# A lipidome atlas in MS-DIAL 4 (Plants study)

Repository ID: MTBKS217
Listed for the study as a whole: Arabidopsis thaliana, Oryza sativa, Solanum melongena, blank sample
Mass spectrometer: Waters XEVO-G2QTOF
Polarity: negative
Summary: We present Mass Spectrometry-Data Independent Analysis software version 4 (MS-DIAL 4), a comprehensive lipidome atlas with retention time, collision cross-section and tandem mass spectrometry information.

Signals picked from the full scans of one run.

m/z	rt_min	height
124.0501	1.90	2.7e2
583.3271	1.90	3.2e2
148.0534	1.91	3.1e2
178.9813	1.92	3.0e2
721.4303	1.92	3.6e2
231.9317	1.92	3.0e2
670.2052	1.92	2.9e2
299.8710	1.92	2.8e2
136.0520	1.92	3.5e2
303.9405	1.94	4.0e2
299.8647	1.94	4.0e2
124.0524	1.94	3.0e2
243.9049	1.94	2.8e2
159.9787	1.95	5.6e2
478.3016	1.95	7.4e2
259.8163	1.95	3.4e2
297.8690	1.95	5.2e2
643.3044	1.95	3.8e2
695.4641	1.96	4.8e2
361.1571	1.96	3.0e2
703.3300	1.96	2.5e2
708.1745	1.97	6.4e2
706.1807	1.97	5.3e2
195.8126	1.97	4.1e2
839.3895	1.97	4.0e2
142.8815	1.98	3.1e2
659.3221	1.99	2.8e2
102.9319	2.00	3.7e2
322.7171	2.00	2.5e2
317.8285	2.01	2.5e2
106.0411	2.01	2.9e2
353.0815	2.02	3.0e2
129.9377	2.02	2.7e2
353.0912	2.02	3.9e2
714.4184	2.03	3.5e2
539.2836	2.03	3.2e2
663.4073	2.03	3.0e2
261.8930	2.03	2.5e2
564.3061	2.03	4.8e2
123.0554	2.03	2.6e2
537.2825	2.04	6.3e2
200.8620	2.04	5.3e2
693.4589	2.04	3.0e2
305.9411	2.04	2.4e2
124.0546	2.05	2.8e2
205.8383	2.05	2.6e2
671.4684	2.05	3.9e2
317.8326	2.05	2.5e2
256.9592	2.05	2.5e2
548.3208	2.05	4.9e2
781.4474	2.05	2.5e2
197.8074	2.06	4.1e2
351.0683	2.06	3.5e2
917.5049	2.06	2.8e2
915.5023	2.06	6.2e2
713.4181	2.06	5.2e2
221.8453	2.07	7.8e2
656.2090	2.07	4.8e2
725.4107	2.07	4.6e2
357.8783	2.07	3.4e2
129.9369	2.07	3.9e2
110.0356	2.07	2.6e2
713.4083	2.08	4.9e2
916.5010	2.08	2.5e2
299.8667	2.08	3.4e2
127.0517	2.08	3.1e2
159.9771	2.09	4.8e2
110.0442	2.09	3.3e2
187.9411	2.09	3.2e2
116.9301	2.09	3.1e2
113.0005	2.09	2.8e2
106.0411	2.09	2.7e2
195.8131	2.10	4.6e2
136.0533	2.10	4.0e2
124.0553	2.10	3.6e2
263.8904	2.11	2.8e2
144.8819	2.11	4.9e2
145.9244	2.11	3.3e2
110.0374	2.11	2.4e2
159.9817	2.13	3.5e2
231.9348	2.13	2.7e2
1175.7552	2.14	5.9e2
678.3714	2.14	5.3e2
627.3657	2.15	8.2e2
662.3415	2.15	6.8e2
758.3163	2.15	2.9e2
756.3101	2.15	2.5e2
724.3602	2.15	4.8e2
112.9876	2.15	3.0e2
682.2932	2.15	2.5e2
725.3504	2.16	4.3e2
868.5144	2.16	3.2e2
821.5034	2.17	5.6e2
867.5095	2.17	3.1e2
837.5027	2.18	4.0e2
494.2957	2.18	3.5e2
263.8913	2.18	2.5e2
351.0755	2.19	2.8e2
249.9791	2.19	2.6e2
124.0520	2.19	4.4e2
769.4234	2.19	3.3e2
107.0257	2.20	3.2e2
869.4851	2.20	3.2e2
259.8199	2.21	4.3e2
137.0122	2.21	3.6e2
200.8593	2.21	3.1e2
259.8149	2.21	2.9e2
197.8103	2.22	6.8e2
315.8354	2.22	3.5e2
693.4552	2.22	2.7e2
303.9402	2.23	2.9e2
399.9318	2.23	2.9e2
195.8124	2.23	4.1e2
299.8711	2.23	3.9e2
110.0374	2.23	3.6e2
145.9304	2.23	3.3e2
478.1386	2.23	2.6e2
357.8815	2.23	3.3e2
297.8697	2.25	6.6e2
116.9274	2.25	3.2e2
106.0423	2.25	2.5e2
102.9322	2.26	3.0e2
137.0136	2.26	2.9e2
671.4669	2.26	4.4e2
101.9373	2.27	3.8e2
353.0901	2.27	3.6e2
129.9368	2.27	3.1e2
118.9273	2.27	2.6e2
271.2265	2.27	3.2e2
661.4392	2.28	5.3e2
844.5090	2.28	4.0e2
297.8728	2.28	4.3e2
845.5104	2.28	3.6e2
669.4516	2.29	4.1e2
401.9211	2.29	4.0e2
136.0492	2.29	2.9e2
823.4875	2.29	5.1e2
357.8809	2.29	3.5e2
839.4801	2.29	3.3e2
101.9342	2.30	6.3e2
671.4643	2.31	6.1e2
200.8588	2.31	4.0e2
303.9373	2.31	3.1e2
136.0551	2.31	2.6e2
142.8835	2.31	4.8e2
195.8124	2.31	3.9e2
669.4535	2.32	4.1e2
134.0373	2.32	2.6e2
322.7166	2.33	3.1e2
137.0108	2.33	2.7e2
297.8691	2.34	3.5e2
745.4157	2.34	4.2e2
772.4687	2.34	3.2e2
399.9341	2.34	2.5e2
805.4098	2.34	4.4e2
624.3832	2.35	2.4e2
401.9299	2.35	2.4e2
771.4438	2.35	8.2e2
695.4585	2.35	5.5e2
693.4521	2.35	3.1e2
568.3617	2.36	5.5e2
805.4244	2.36	3.8e2
106.0399	2.36	3.0e2
102.9338	2.37	3.1e2
200.8622	2.37	3.1e2
115.9201	2.37	2.9e2
755.4320	2.38	3.6e2
124.0517	2.38	3.4e2
398.1126	2.39	3.9e2
136.0529	2.39	3.7e2
319.7766	2.39	3.1e2
655.3735	2.39	2.7e2
259.8194	2.39	2.7e2
657.3689	2.40	4.3e2
146.8799	2.40	3.0e2
499.0751	2.40	2.9e2
187.9440	2.40	2.4e2
663.4156	2.41	7.7e2
500.0694	2.41	5.2e2
159.9761	2.41	7.1e2
351.0789	2.41	3.2e2
671.4704	2.42	5.8e2
670.4430	2.42	2.8e2
759.3954	2.44	7.5e2
195.8093	2.45	5.0e2
869.4806	2.45	3.5e2
259.8182	2.45	3.5e2
134.0320	2.45	3.7e2
760.4028	2.46	3.7e2
661.3951	2.46	2.6e2
148.0516	2.47	2.7e2
697.4767	2.47	2.6e2
129.9360	2.47	2.4e2
116.9276	2.48	3.8e2
297.8746	2.48	2.8e2
106.0415	2.48	3.6e2
145.9287	2.48	3.1e2
137.0042	2.48	2.7e2
869.4883	2.48	2.7e2
351.0723	2.48	3.2e2
